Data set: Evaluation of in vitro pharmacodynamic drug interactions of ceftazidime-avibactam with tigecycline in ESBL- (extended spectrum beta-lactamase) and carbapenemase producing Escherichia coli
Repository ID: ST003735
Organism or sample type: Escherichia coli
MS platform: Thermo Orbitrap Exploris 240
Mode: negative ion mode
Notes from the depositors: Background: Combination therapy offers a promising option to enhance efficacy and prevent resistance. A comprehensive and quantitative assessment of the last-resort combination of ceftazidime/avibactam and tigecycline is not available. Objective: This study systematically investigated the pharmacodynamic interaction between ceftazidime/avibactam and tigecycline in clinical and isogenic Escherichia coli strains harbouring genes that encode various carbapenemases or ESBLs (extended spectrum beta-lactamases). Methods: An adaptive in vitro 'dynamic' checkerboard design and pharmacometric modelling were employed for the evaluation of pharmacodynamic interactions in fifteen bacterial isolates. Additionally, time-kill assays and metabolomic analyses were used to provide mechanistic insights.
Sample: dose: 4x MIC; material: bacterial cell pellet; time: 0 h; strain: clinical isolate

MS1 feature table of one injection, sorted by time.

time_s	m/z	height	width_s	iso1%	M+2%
48	331.2490	1.4e5	6	-	-
48	407.2657	1.4e5	7	-	-
48	321.2280	1.3e5	9	-	-
48	391.2708	1.3e5	4	-	-
48	391.2353	1.1e5	6	-	-
49	299.2592	9.8e5	4	19	-
49	665.4396	8.7e5	4	41	-
49	149.0609	5.3e5	4	-	-
49	722.5054	5.3e5	4	-	-
49	763.5124	5.0e5	5	59	-
49	761.4970	4.8e5	5	40	-
49	283.2280	4.7e5	5	-	-
49	303.1814	4.2e5	7	-	-
49	295.2278	3.9e5	6	-	-
49	137.0245	3.9e5	6	-	-
49	163.0767	2.4e5	4	-	-
49	295.1374	2.3e5	4	-	-
49	663.4236	2.2e5	4	-	-
49	750.5269	2.2e5	5	-	-
49	183.1028	2.1e5	14	-	-
49	261.1495	2.0e5	4	-	-
49	194.0904	1.6e5	7	-	-
49	301.1293	1.6e5	7	-	-
49	327.2180	1.5e5	8	-	-
49	705.4705	1.3e5	4	-	-
49	275.1654	1.1e5	8	-	-
49	255.1967	1.4e6	4	19	-
49	735.4810	7.1e5	4	35	-
49	287.1865	5.2e5	8	-	-
49	277.1803	5.0e5	4	-	-
49	789.5280	3.7e5	5	58	-
49	315.1451	3.4e5	6	-	-
49	285.2436	3.3e5	4	-	-
49	282.0984	3.2e5	3	-	-
49	313.2023	3.1e5	5	-	-
49	313.2386	2.6e5	7	-	-
49	287.1501	2.6e5	8	-	-
49	255.1604	2.3e5	9	-	-
49	305.2335	2.1e5	4	-	-
49	182.0824	1.9e5	6	-	-
49	148.9527	1.8e5	4	-	-
49	349.1873	1.7e5	7	-	-
49	167.0715	1.7e5	6	-	-
49	179.1080	1.4e5	6	-	-
49	363.1666	1.1e5	8	-	-
50	269.2123	1.7e6	4	23	-
50	271.2280	1.2e6	4	16	-
50	297.1708	5.9e5	5	-	-
50	247.1916	5.7e5	4	-	-
50	285.1345	4.3e5	4	-	-
50	275.1501	3.9e5	5	-	-
50	120.9013	3.8e5	11	-	-
50	379.2344	3.6e5	4	-	-
50	421.2450	3.3e5	7	-	-
50	321.1459	3.3e5	3	-	-
50	341.1375	3.3e5	4	-	-
50	345.1923	3.2e5	8	-	-
50	273.1345	3.1e5	6	-	-
50	253.1810	3.0e5	4	-	-
50	267.1967	2.9e5	4	-	-
50	275.1250	2.7e5	7	-	-
50	223.1341	2.6e5	6	-	-
50	231.1239	2.3e5	5	-	-
50	331.1765	2.3e5	8	-	-
50	433.2448	2.2e5	6	-	-
50	435.2241	2.2e5	8	-	-
50	331.1403	2.1e5	4	-	-
50	335.1716	2.1e5	4	-	-
50	271.1552	2.1e5	10	-	-
50	319.2127	2.1e5	6	-	-
50	207.1392	2.0e5	6	-	-
50	257.1759	2.0e5	6	-	-
50	213.1134	1.8e5	9	-	-
50	215.0926	1.8e5	6	-	-
50	421.2085	1.6e5	4	-	-
50	115.0402	1.5e5	8	-	-
50	357.1691	1.2e5	6	-	-
50	259.1915	1.1e5	6	-	-
50	435.2609	1.1e5	9	-	-
50	209.0820	1.1e5	6	-	-
50	457.2216	1.1e5	6	-	-
51	311.1866	1.7e6	3	20	-
51	305.1608	1.2e6	4	18	-
51	321.1557	7.7e5	4	-	-
51	195.1392	7.5e5	5	-	-
51	333.1558	6.4e5	4	-	-
51	299.1496	6.0e5	7	-	-
51	321.1920	5.7e5	4	-	-
51	95.0503	5.5e5	4	-	-
51	257.1396	5.0e5	5	-	-
51	277.1446	4.6e5	3	-	-
51	137.0610	4.6e5	4	-	-
51	305.1970	4.3e5	4	-	-
51	111.0453	4.2e5	4	-	-
51	251.1290	3.9e5	5	-	-
51	317.1971	3.4e5	7	-	-
51	255.1240	3.2e5	8	-	-
51	347.1716	3.2e5	6	-	-
51	136.8918	3.2e5	12	-	-
51	319.1401	3.1e5	2	-	-
51	298.0248	3.0e5	7	-	-
51	291.1450	2.9e5	5	-	-
51	453.2351	2.8e5	8	-	-
51	399.1795	2.6e5	5	-	-
51	283.1917	2.5e5	5	-	-
51	236.0965	2.4e5	3	-	-
51	162.9826	2.4e5	3	-	-
51	377.2185	2.2e5	9	-	-
51	217.1083	1.7e5	6	-	-
51	277.1658	1.7e5	5	-	-
51	263.1500	1.6e5	4	-	-
51	335.2079	1.5e5	7	-	-
51	329.1607	1.4e5	7	-	-
51	257.1033	1.4e5	7	-	-
51	473.2164	1.3e5	6	-	-
51	303.2178	1.3e5	5	-	-
51	277.1291	1.2e5	4	-	-
51	371.1486	8.3e4	6	-	-
51	241.1083	1.4e6	3	15	-
51	236.1055	1.3e6	2	-	-
51	221.1548	1.2e6	3	-	-
51	99.0452	1.1e6	4	-	-
51	241.1811	9.3e5	3	-	-
51	183.1392	9.0e5	4	-	-
51	363.2030	9.0e5	5	22	-
51	379.1980	8.7e5	4	-	-
51	742.5390	8.2e5	5	49	-
51	243.1966	7.3e5	3	-	-
51	317.1608	7.1e5	5	16	-
51	97.0660	6.5e5	4	-	-
51	289.1658	6.2e5	5	-	-
51	259.1552	5.8e5	5	-	-
51	229.1810	5.4e5	4	-	-
51	257.2123	5.1e5	4	-	-
51	195.1028	4.3e5	4	-	-
51	225.1134	4.3e5	8	-	-
51	375.2029	4.1e5	7	-	-
51	245.1396	4.0e5	6	-	-
51	229.1446	3.9e5	7	-	-
51	139.0766	3.7e5	4	-	-
51	87.0088	3.7e5	4	-	-
51	391.1981	3.6e5	6	-	-
51	329.1530	3.5e5	3	-	-
51	395.1929	3.4e5	3	-	-
51	233.1759	3.3e5	8	-	-
51	303.1451	3.0e5	5	-	-
51	319.1764	2.6e5	8	-	-
51	259.1188	2.5e5	4	-	-
51	153.0923	2.4e5	6	-	-
51	315.2542	2.3e5	8	-	-
51	281.1760	2.2e5	9	-	-
51	211.0977	2.1e5	8	-	-
51	393.2136	2.1e5	5	-	-
51	245.1760	2.0e5	8	-	-
51	279.1602	1.8e5	11	-	-
51	700.4917	1.7e5	3	-	-
51	325.1661	1.7e5	5	-	-
51	357.1328	1.6e5	5	-	-
51	325.1423	1.6e5	6	-	-
51	279.0906	1.6e5	4	-	-
51	395.2292	1.6e5	6	-	-
51	256.0828	1.5e5	3	-	-
51	232.9780	1.5e5	6	-	-
51	261.1709	1.4e5	7	-	-
51	273.1709	1.4e5	4	-	-
51	289.1295	1.3e5	6	-	-
51	251.1654	1.2e5	4	-	-
51	229.1082	1.0e5	6	-	-
52	716.5238	2.1e6	6	42	10
52	269.1396	1.9e6	4	14	-
52	686.4762	1.9e6	4	38	-
52	483.2731	1.7e6	2	23	-
52	660.4607	1.6e6	4	40	-
52	449.2314	9.1e5	3	-	-
52	169.1236	8.1e5	3	-	-
52	227.1655	7.5e5	3	-	-
52	702.5076	5.4e5	6	46	-
52	225.1498	5.0e5	9	-	-
52	227.1290	4.7e5	9	-	-
52	169.0872	4.3e5	9	-	-
52	215.1654	4.2e5	4	-	-
52	243.1239	4.0e5	4	-	-
52	634.4453	3.9e5	4	-	-
52	283.1664	3.2e5	2	-	-
52	269.1760	3.2e5	4	-	-
52	177.0923	3.0e5	12	-	-
52	285.1708	2.9e5	8	-	-
52	243.1604	2.9e5	6	-	-
52	271.1916	2.7e5	7	-	-
52	261.1344	2.6e5	4	-	-
52	201.1498	2.4e5	3	-	-
52	121.0296	2.4e5	10	-	-
52	299.1865	2.3e5	7	-	-
52	377.2010	2.3e5	3	-	-
52	285.2072	2.2e5	6	-	-
52	329.2335	2.1e5	12	-	-
52	247.1190	1.9e5	4	-	-
52	231.1603	1.8e5	7	-	-
52	267.1603	1.8e5	9	-	-
52	247.1552	1.6e5	4	-	-
